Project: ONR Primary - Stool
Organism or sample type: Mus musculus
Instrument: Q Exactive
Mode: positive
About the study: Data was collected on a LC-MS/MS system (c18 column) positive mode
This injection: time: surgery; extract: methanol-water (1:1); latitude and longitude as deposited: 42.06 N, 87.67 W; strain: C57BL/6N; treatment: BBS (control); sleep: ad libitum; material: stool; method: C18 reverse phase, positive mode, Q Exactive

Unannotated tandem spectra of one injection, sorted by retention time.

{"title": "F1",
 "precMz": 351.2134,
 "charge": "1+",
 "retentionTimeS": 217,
 "moz": [69.0701, 84.0809, 95.0853, 121.1013, 135.0810, 147.1173, 153.0784, 227.2461, 301.3747, 351.2159],
 "RelativeIntensity": [7.8, 10.2, 7.8, 8.5, 7.4, 8.2, 6.5, 7.6, 7.9, 100.0]}

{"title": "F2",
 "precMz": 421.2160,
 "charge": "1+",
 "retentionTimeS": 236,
 "moz": [81.0700, 93.0697, 95.0851, 107.0852, 157.1008, 157.9109, 249.1667, 263.1223, 351.2994, 421.2150],
 "RelativeIntensity": [2.7, 1.8, 2.3, 1.6, 2.1, 1.5, 1.9, 5.1, 1.9, 100.0]}

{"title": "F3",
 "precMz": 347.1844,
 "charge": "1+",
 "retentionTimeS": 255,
 "moz": [60.0447, 69.0696, 81.0701, 105.0697, 107.0852, 183.1158, 285.1838, 303.1942, 313.1771, 331.1894],
 "RelativeIntensity": [39.9, 46.2, 71.0, 46.2, 58.3, 48.3, 58.8, 100.0, 49.5, 83.5]}

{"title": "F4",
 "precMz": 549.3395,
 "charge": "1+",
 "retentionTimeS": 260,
 "moz": [299.1749, 300.1824, 301.1857, 425.2675],
 "RelativeIntensity": [37.5, 100.0, 4.6, 12.6]}

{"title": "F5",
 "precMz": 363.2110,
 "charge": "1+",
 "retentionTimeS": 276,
 "moz": [72.0810, 95.0852, 107.0852, 107.9763, 135.1169, 144.1340, 187.0579, 263.1214, 363.2110],
 "RelativeIntensity": [3.1, 2.1, 2.4, 2.2, 2.0, 1.9, 2.0, 4.3, 100.0]}

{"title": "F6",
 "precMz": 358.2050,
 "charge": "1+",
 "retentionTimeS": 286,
 "moz": [56.9653, 311.2765, 317.1780, 318.1809, 335.1888, 336.1919, 353.2003],
 "RelativeIntensity": [4.4, 12.9, 49.8, 4.1, 100.0, 10.6, 16.4]}

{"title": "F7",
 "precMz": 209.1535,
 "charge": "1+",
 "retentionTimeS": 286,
 "moz": [67.0545, 81.0700, 84.9598, 93.0699, 95.0854, 107.0854, 109.1013, 149.0599, 149.1326, 209.1516],
 "RelativeIntensity": [55.4, 76.0, 51.2, 34.8, 100.0, 38.9, 39.1, 33.0, 37.9, 59.1]}

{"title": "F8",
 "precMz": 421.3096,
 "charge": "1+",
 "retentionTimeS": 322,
 "moz": [95.0855, 119.0854, 145.1011, 159.1170, 175.1473, 185.1327, 187.1479, 199.1484, 201.1629, 421.3062],
 "RelativeIntensity": [39.3, 42.3, 38.6, 37.1, 37.7, 40.1, 64.6, 42.6, 36.6, 100.0]}

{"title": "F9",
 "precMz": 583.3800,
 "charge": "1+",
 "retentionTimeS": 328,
 "moz": [146.0600, 147.0633, 174.0549, 175.0587, 192.0650, 193.0679, 216.9401, 426.1782, 546.9357, 583.3824],
 "RelativeIntensity": [85.4, 13.4, 35.0, 5.9, 69.9, 11.3, 6.1, 6.0, 6.4, 100.0]}

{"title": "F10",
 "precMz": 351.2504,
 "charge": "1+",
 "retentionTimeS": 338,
 "moz": [85.8886, 95.0852, 119.0853, 121.1012, 131.9845, 152.9280, 351.2500],
 "RelativeIntensity": [4.4, 4.6, 5.6, 5.0, 4.0, 4.1, 100.0]}

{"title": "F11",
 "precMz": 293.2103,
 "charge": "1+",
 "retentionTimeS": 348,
 "moz": [67.0546, 81.0699, 95.0492, 95.0854, 109.1010, 121.1012, 151.1115, 163.1123, 275.2007, 293.2090],
 "RelativeIntensity": [40.1, 56.0, 47.9, 64.9, 36.0, 23.9, 95.9, 23.9, 31.2, 100.0]}

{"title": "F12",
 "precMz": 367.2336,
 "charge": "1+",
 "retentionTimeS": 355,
 "moz": [81.0699, 95.0854, 119.0860, 155.0104, 159.1162, 170.1172, 173.0948, 294.8994, 301.7147, 349.2318],
 "RelativeIntensity": [51.3, 66.4, 55.8, 69.5, 92.8, 100.0, 61.4, 56.8, 62.8, 93.7]}

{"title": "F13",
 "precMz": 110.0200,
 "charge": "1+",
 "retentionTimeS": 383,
 "moz": [67.0545, 77.9989, 87.0041, 88.0042, 96.0092],
 "RelativeIntensity": [9.8, 13.3, 100.0, 5.0, 8.4]}

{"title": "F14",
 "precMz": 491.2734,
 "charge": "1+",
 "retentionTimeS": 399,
 "moz": [57.0707, 94.9057, 134.8565, 155.0731, 176.9926, 195.0025, 251.0293, 399.2252, 491.2708],
 "RelativeIntensity": [5.3, 6.2, 6.3, 7.3, 59.2, 52.1, 50.2, 9.8, 100.0]}

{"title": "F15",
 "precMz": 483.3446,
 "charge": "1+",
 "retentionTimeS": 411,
 "moz": [95.0854, 128.1152, 173.1324, 217.7581, 279.8675, 324.1671, 452.8728, 454.1076, 458.1543, 483.3432],
 "RelativeIntensity": [1.6, 1.3, 2.0, 1.1, 1.3, 1.3, 1.3, 1.3, 1.2, 100.0]}

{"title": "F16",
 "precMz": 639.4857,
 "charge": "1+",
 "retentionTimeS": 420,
 "moz": [139.0446, 158.0781, 172.1279, 243.0546, 321.2101, 339.2202, 357.2299, 467.1110, 521.5474, 639.4847],
 "RelativeIntensity": [8.0, 7.2, 6.7, 6.5, 36.5, 100.0, 54.4, 7.2, 7.0, 8.7]}

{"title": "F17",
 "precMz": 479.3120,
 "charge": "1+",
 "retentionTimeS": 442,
 "moz": [187.0368, 395.2558, 473.8321, 479.3110],
 "RelativeIntensity": [11.6, 16.7, 2.9, 100.0]}

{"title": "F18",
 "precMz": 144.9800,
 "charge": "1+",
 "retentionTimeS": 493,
 "moz": [62.9294, 103.9554, 121.9660],
 "RelativeIntensity": [20.9, 10.0, 100.0]}

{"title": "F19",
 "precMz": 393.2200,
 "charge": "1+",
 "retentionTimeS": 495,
 "moz": [307.1354, 309.1507, 311.1651, 327.1594, 329.1768, 330.1797, 347.1882],
 "RelativeIntensity": [13.1, 27.7, 16.2, 13.0, 100.0, 8.1, 40.5]}

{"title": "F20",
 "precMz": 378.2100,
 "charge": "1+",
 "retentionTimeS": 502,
 "moz": [255.0684, 331.1341, 333.1515, 335.1660, 337.1817, 338.1853, 353.1748, 355.1928, 356.1941, 378.2084],
 "RelativeIntensity": [4.2, 4.8, 11.4, 58.1, 100.0, 4.7, 9.7, 85.3, 7.7, 9.5]}

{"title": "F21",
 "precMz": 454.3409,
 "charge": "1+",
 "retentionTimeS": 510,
 "moz": [50.8581, 53.8885, 67.4375, 70.1720, 80.5592, 109.2710, 172.0495, 192.3257, 196.0373, 454.3405],
 "RelativeIntensity": [5.4, 5.4, 5.9, 5.3, 6.0, 5.3, 11.6, 6.7, 6.0, 100.0]}

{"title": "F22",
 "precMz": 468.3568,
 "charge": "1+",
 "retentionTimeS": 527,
 "moz": [76.8869, 104.0917, 186.0643, 305.2806, 468.3569],
 "RelativeIntensity": [2.1, 2.3, 10.1, 9.7, 100.0]}

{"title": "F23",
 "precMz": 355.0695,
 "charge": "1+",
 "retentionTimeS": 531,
 "moz": [73.0470, 79.0212, 91.0573, 93.0366, 95.0159, 117.0729, 131.0885, 268.9781, 285.0090, 355.0692],
 "RelativeIntensity": [40.7, 11.7, 100.0, 14.6, 16.3, 11.8, 10.4, 11.0, 53.7, 38.6]}

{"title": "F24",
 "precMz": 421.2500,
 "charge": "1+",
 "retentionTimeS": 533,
 "moz": [335.1660, 337.1822, 339.1964, 355.1929, 357.2086, 358.2133, 375.2202],
 "RelativeIntensity": [16.5, 19.0, 23.3, 15.8, 100.0, 9.3, 24.9]}

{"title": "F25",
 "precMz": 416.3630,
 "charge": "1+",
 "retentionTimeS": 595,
 "moz": [150.0677, 151.0755, 177.0907, 191.1066, 416.3634],
 "RelativeIntensity": [13.4, 100.0, 12.1, 43.8, 61.1]}

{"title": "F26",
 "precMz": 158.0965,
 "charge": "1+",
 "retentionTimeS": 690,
 "moz": [54.9948, 90.9766, 117.9593, 158.0963],
 "RelativeIntensity": [1.5, 18.0, 2.4, 100.0]}

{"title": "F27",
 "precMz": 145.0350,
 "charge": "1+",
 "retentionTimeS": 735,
 "moz": [62.9294, 84.9597, 97.0075, 121.9660, 122.0191],
 "RelativeIntensity": [5.0, 16.0, 7.6, 28.8, 100.0]}
